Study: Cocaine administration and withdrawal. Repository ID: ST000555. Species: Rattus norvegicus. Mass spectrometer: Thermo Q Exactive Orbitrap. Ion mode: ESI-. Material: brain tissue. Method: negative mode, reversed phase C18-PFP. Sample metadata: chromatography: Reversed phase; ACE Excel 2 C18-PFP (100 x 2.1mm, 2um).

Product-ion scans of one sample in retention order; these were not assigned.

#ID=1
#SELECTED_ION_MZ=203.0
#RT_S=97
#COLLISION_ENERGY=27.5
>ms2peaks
172.9 100.0
123.0 51.0
203.0 10.2
174.0 6.2
160.0 4.3
121.0 4.1
96.9 4.0
124.1 3.7

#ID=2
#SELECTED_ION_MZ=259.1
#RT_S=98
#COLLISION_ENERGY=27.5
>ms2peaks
127.9 100.0
241.1 49.0
240.0 2.3

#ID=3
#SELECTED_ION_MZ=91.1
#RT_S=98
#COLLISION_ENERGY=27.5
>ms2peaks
90.9 100.0
71.0 8.2
59.0 6.6
89.0 4.1

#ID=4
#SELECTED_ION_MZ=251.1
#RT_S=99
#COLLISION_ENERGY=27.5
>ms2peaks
135.0 100.0
136.1 5.3
161.0 4.6
121.0 2.6

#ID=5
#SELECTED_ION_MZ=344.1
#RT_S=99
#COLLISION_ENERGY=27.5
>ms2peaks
300.1 100.0
190.0 38.0
282.1 21.6
302.1 12.1
326.0 8.8
285.1 6.8
234.1 5.9
258.0 5.8
299.1 3.0

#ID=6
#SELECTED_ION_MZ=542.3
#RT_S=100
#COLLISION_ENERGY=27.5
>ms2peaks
470.1 100.0
425.1 33.3
524.2 27.9
290.2 16.2
471.3 14.3
445.1 12.9
452.3 11.7
426.1 10.1
525.2 9.7
308.2 8.4
454.1 6.6
221.0 6.1
498.1 5.3
362.2 5.0
197.1 4.9
380.2 4.7
523.6 4.4
453.1 4.0
509.9 3.6
320.4 2.9
291.1 2.8
178.9 2.8
497.1 2.6
461.2 2.5
309.2 2.5
194.9 2.5
254.3 2.4
480.1 2.4

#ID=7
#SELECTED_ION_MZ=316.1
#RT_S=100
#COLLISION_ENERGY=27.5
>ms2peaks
272.9 100.0
230.1 91.6
237.0 25.9
274.0 11.1
231.2 9.8
180.0 3.2
299.0 3.0
235.0 2.8
271.1 2.1

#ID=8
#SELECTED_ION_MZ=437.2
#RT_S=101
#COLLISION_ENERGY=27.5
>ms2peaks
419.2 100.0
362.2 35.2
308.1 30.9
420.2 15.8
290.2 12.1
128.0 7.8
363.3 5.5
275.1 4.4
309.2 4.0
257.2 3.5
241.0 2.8

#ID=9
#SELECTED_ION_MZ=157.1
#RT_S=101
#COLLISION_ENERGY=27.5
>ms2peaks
115.1 100.0
157.0 36.3

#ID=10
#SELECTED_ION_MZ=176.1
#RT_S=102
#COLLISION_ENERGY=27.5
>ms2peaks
176.0 100.0
148.1 8.3
133.2 0.9
149.2 0.6

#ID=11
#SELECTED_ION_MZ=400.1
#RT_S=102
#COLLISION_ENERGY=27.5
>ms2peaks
194.0 100.0
356.0 58.0
238.0 23.9
382.1 2.2

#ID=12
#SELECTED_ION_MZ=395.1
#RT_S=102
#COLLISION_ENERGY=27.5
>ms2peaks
240.9 100.0
315.0 32.3
152.9 21.9
242.1 7.5
316.1 5.4
233.0 3.8
274.1 3.4
232.1 3.0
350.2 2.8
123.0 2.4
334.2 2.1

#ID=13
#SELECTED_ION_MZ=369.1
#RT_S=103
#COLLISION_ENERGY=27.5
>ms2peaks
352.1 100.0
243.0 68.7
199.0 66.6
202.0 65.8
261.1 47.9
271.1 23.5
279.2 20.3
249.0 19.6
181.1 19.2
211.1 10.5
296.2 10.4
169.1 10.1
309.3 5.3
351.0 4.8
289.1 4.7
158.1 4.5
217.1 4.5
307.1 4.0
231.0 3.9
241.1 2.5
278.5 2.4
262.1 2.1

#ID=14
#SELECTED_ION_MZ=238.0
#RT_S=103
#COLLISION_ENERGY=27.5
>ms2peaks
194.1 100.0

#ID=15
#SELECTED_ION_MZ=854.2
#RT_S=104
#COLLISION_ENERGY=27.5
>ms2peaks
725.1 100.0
501.1 52.8
372.1 17.6
581.2 15.0
836.1 12.6
272.1 8.8
726.2 5.8
502.2 4.0
254.0 2.1

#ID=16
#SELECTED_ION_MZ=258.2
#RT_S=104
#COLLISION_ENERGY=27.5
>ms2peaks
240.1 100.0
196.1 36.4
125.0 19.0
100.0 15.3
214.1 13.5
139.0 9.9
241.1 9.5
130.0 8.2
201.1 6.5
167.1 6.0
215.1 4.3
124.3 4.1
197.1 3.7
178.1 2.1

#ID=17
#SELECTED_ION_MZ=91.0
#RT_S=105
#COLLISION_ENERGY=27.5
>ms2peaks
91.0 100.0
71.0 9.4
59.0 6.1
89.0 5.0

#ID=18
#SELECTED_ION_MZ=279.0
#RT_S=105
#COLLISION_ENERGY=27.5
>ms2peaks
235.0 100.0
160.0 9.6
236.0 7.4
233.0 4.4

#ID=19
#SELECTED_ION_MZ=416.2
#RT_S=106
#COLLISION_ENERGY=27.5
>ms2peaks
124.9 100.0
373.1 28.1
290.1 28.0
230.0 27.0
374.1 24.0
176.0 7.9
399.2 5.4
158.0 4.7
375.1 4.6
218.0 3.8
223.0 3.8
398.2 3.6
291.1 3.4
125.9 3.4
371.8 2.6
231.0 2.5

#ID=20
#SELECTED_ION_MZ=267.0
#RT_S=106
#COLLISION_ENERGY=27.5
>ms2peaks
250.0 100.0
206.0 66.6
223.0 16.7
194.0 7.0

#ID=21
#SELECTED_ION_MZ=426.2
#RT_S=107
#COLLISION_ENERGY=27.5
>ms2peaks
135.0 100.0
290.1 53.0
230.0 18.7
157.9 15.9
384.3 9.1
218.0 7.4
347.2 6.0
291.0 6.0
136.1 5.5
176.0 5.5
283.0 4.1
141.9 3.1
208.2 3.0
128.9 2.1

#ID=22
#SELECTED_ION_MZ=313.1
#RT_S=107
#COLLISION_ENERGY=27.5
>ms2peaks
233.0 100.0
231.1 34.0
184.0 21.4
234.1 12.5
232.2 6.7
249.0 2.1

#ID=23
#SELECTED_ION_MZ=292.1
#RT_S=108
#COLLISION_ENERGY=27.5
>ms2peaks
202.0 100.0
244.0 43.3
130.0 13.0
232.1 11.6
161.0 7.9
274.2 5.8
101.0 4.8
172.2 4.1
214.2 2.7
273.6 2.7

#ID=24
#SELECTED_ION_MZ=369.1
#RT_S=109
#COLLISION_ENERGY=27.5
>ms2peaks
352.0 100.0
199.0 37.4
243.0 30.0
202.0 28.9
261.1 21.7
249.1 11.1
279.0 9.5
181.1 8.7
271.1 8.6
169.0 7.0
341.1 6.6
211.2 5.7
296.1 4.9
325.1 4.7
217.0 2.9
241.2 2.9
309.2 2.6
324.3 2.2
231.1 2.2
307.2 2.1

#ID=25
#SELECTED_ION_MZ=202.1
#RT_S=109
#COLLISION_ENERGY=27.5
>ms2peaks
130.0 100.0

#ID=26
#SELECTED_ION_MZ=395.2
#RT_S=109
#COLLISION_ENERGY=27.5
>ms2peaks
315.0 100.0
316.2 14.2
135.0 4.3

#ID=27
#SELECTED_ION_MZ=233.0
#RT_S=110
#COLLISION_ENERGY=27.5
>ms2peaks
153.0 100.0
153.9 5.0
80.8 2.3

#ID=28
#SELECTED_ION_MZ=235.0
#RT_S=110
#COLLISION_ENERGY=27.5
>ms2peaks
154.0 100.0
153.0 72.9
155.1 9.8
80.9 5.2
96.9 3.2
83.0 2.4

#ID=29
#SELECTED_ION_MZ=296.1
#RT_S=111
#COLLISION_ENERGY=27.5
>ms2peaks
149.9 100.0
206.0 13.5
133.0 9.7
151.0 8.1
264.1 6.2
278.1 5.1
164.0 4.2
191.1 3.6

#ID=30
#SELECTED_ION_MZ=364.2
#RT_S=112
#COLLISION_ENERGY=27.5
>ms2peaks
277.1 100.0
278.2 11.4
217.0 2.9
